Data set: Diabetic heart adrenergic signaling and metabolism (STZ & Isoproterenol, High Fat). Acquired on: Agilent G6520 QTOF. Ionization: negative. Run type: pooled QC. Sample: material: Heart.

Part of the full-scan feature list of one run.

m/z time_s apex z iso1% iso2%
818.525 382 2.5e4 - - -
770.484 382 1.2e4 - - -
826.521 382 5.2e3 - - -
844.537 385 9.3e3 - - -
845.556 388 5.6e3 - - -
820.522 393 5.8e3 - - -
377.069 395 1.6e4 1 16 46
643.266 416 6.9e3 - - -
745.477 423 5.2e4 1 46 14
209.997 425 6.6e3 - - -
771.490 427 7.5e3 1 49 -
180.057 429 2.9e4 - - -
619.267 431 9.1e4 1 32 14
599.299 435 3.9e4 1 33 9
182.003 442 4.7e4 1 6 6
149.978 443 7.1e3 - - -
597.281 447 5.1e3 1 33 -
595.268 448 1.5e4 1 32 -
175.034 450 9.2e3 - - -
572.460 454 1.8e4 1 40 41
536.484 466 9.4e3 - - -
788.497 468 1.7e4 1 52 -
868.536 475 1.5e4 - - -
131.063 476 1.9e4 1 9 -
762.481 477 2.9e4 1 48 16
870.535 478 7.5e3 1 45 18
894.563 481 1.5e4 1 47 -
893.580 481 1.2e4 - - -
869.538 481 8.7e3 - - -
892.576 486 2.1e4 - - -
242.164 487 2.1e4 1 16 3
181.956 488 1.0e4 1 6 43
564.976 495 7.9e3 1 15 24
417.984 497 1.6e4 - - -
286.965 501 5.3e3 - - -
958.572 509 1.3e4 - - -
957.569 512 2.2e4 - - -
117.049 519 1.7e4 - - -
1126.086 521 8.8e3 1 34 21
876.063 522 3.4e4 - - -
1187.594 522 7.2e3 1 66 -
1000.079 522 5.7e3 - - -
125.002 523 1.2e5 - - -
624.044 523 4.6e4 - - -
626.041 523 1.3e4 1 18 13
752.054 523 6.2e3 - - -
749.055 524 9.5e4 1 21 32
875.068 524 2.3e4 - - -
1124.089 524 1.6e4 1 61 -
1044.990 524 1.0e4 - - -
106.974 524 6.1e3 - - -
959.573 524 5.6e3 - - -
249.010 525 1.6e5 1 7 10
499.033 525 1.4e5 1 14 20
374.021 525 1.8e4 1 12 17
1001.074 525 7.2e3 1 34 24
1186.596 525 6.1e3 2 73 -
124.000 526 3.3e6 - - -
125.997 526 1.7e5 1 3 -
625.045 526 8.7e3 - - -
877.064 526 8.2e3 1 72 21
1197.586 526 5.1e3 1 108 -
999.077 527 1.6e4 - - -
79.952 527 7.0e3 - - -
874.066 528 9.0e4 - - -
898.044 533 1.2e4 1 26 19
1023.056 533 6.3e3 - - -
121.022 533 4.9e3 - - -
646.025 535 1.6e4 - - -
1146.070 535 9.2e3 1 44 52
1021.058 536 1.4e4 - - -
771.036 537 4.9e4 1 21 33
896.047 538 3.1e4 1 29 -
118.044 538 6.3e3 - - -
521.014 539 6.6e4 1 14 21
396.003 539 1.0e4 - - -
190.045 539 8.4e3 1 10 9
1168.051 539 5.2e3 1 42 53
794.019 540 5.9e3 - - -
1043.040 541 8.9e3 1 32 -
918.028 542 1.3e4 1 26 36
166.009 543 2.9e4 - - -
793.017 543 2.6e4 - - -
795.014 543 9.2e3 1 19 16
668.006 543 7.2e3 1 20 27
940.008 543 7.0e3 1 33 -
1065.020 543 6.5e3 1 34 49
270.992 545 2.0e5 1 7 10
542.995 545 4.0e4 1 15 20
814.998 545 1.4e4 1 22 33
176.030 545 4.9e3 - - -
689.987 546 5.3e3 1 22 35
961.991 547 4.9e3 1 36 39
417.984 548 4.3e4 1 11 16
836.980 548 9.3e3 1 23 34
983.969 548 5.3e3 1 26 32
564.976 549 3.1e4 1 17 22
711.967 549 1.4e4 1 17 28
858.960 549 7.3e3 1 28 38
196.019 550 1.0e4 1 11 -
883.507 550 7.1e3 - - -
586.029 551 8.3e3 1 17 17
151.994 552 7.4e3 - - -
857.490 552 5.8e3 1 51 -
439.038 553 2.1e4 1 15 11
607.083 553 5.9e3 - - -
475.941 553 5.7e3 - - -
181.956 554 1.3e4 1 5 -
292.045 555 7.5e4 1 10 6
178.009 555 1.2e4 - - -
314.026 555 9.9e3 1 13 9
496.994 556 6.9e3 1 21 -
174.079 557 1.2e4 - - -
128.030 558 2.1e4 1 7 -
460.091 558 1.7e4 1 20 -
350.002 558 1.0e4 - - -
183.954 558 5.8e3 - - -
482.074 558 5.4e3 - - -
131.075 559 2.0e4 1 9 -
145.054 560 5.2e5 1 7 1
127.044 560 5.8e4 - - -
109.034 560 7.3e3 - - -
628.146 560 5.6e3 - - -
978.622 560 5.4e3 1 59 -
227.053 561 1.4e4 - - -
518.048 561 7.4e3 - - -
313.099 562 9.4e4 1 13 2
371.055 562 1.5e4 1 15 33
481.145 562 1.2e4 - - -
203.010 563 3.7e4 1 8 -
539.105 563 7.1e3 1 25 43
342.125 563 5.4e3 - - -
503.126 564 5.9e3 - - -
335.080 565 2.0e4 1 14 -
205.007 566 1.2e4 - - -
429.012 566 4.9e3 - - -
167.034 567 7.9e4 1 7 -
124.990 568 1.0e4 - - -
357.062 568 9.8e3 - - -
393.038 568 5.6e3 1 16 -
568.246 569 1.2e4 1 34 20
224.991 569 9.0e3 - - -
249.033 569 5.8e3 - - -
207.030 570 1.1e4 - - -
103.034 572 5.9e3 - - -
188.929 585 1.2e4 - - -
59.010 586 6.0e3 - - -
246.886 586 5.4e3 - - -
122.960 587 8.7e3 - - -
126.003 589 4.9e3 - - -
141.009 592 1.6e4 1 7 -
104.029 592 7.0e3 - - -
176.035 598 5.8e3 - - -
325.094 603 5.3e3 - - -
131.039 606 1.4e4 1 7 -
212.010 607 5.6e3 - - -
154.054 611 4.4e4 1 9 -
747.493 614 9.6e4 1 44 12
92.922 614 7.4e3 - - -
870.536 620 8.3e3 1 52 -
94.919 620 5.5e3 - - -
134.888 621 5.1e3 - - -
868.537 623 1.6e4 1 57 -
268.788 623 9.1e3 - - -
266.792 623 5.7e3 - - -
270.786 624 6.5e3 - - -
145.045 626 3.5e4 1 8 2
300.026 626 8.2e3 - - -
845.513 629 9.1e3 - - -
246.886 633 5.9e3 - - -
188.929 635 9.0e3 - - -
192.998 635 5.2e3 - - -
148.976 639 6.3e3 - - -
114.017 640 2.1e4 - - -
108.984 640 7.0e3 - - -
89.019 640 6.5e3 - - -
293.021 640 5.3e3 - - -
187.033 641 1.1e6 1 7 2
115.014 641 9.0e4 1 4 1
221.000 641 1.3e4 1 13 -
223.008 641 7.1e3 1 10 -
922.587 641 6.9e3 1 58 22
186.036 642 2.9e5 - - -
1009.995 642 3.2e4 1 24 5
171.018 642 7.7e3 - - -
146.974 642 6.8e3 - - -
110.999 643 7.9e3 1 7 -
103.034 646 5.2e3 1 9 -
181.041 646 5.0e3 - - -
200.051 647 9.7e3 - - -
287.046 649 6.2e3 1 15 -
189.031 651 1.9e4 1 11 4
965.970 652 5.9e3 1 24 6
218.093 659 3.8e5 1 10 2
438.156 659 7.2e3 1 26 11
226.079 659 6.5e3 1 13 -
316.107 659 6.3e3 - - -
244.088 659 5.1e3 1 14 -
437.191 659 5.0e3 - - -
146.074 660 2.3e4 1 9 -
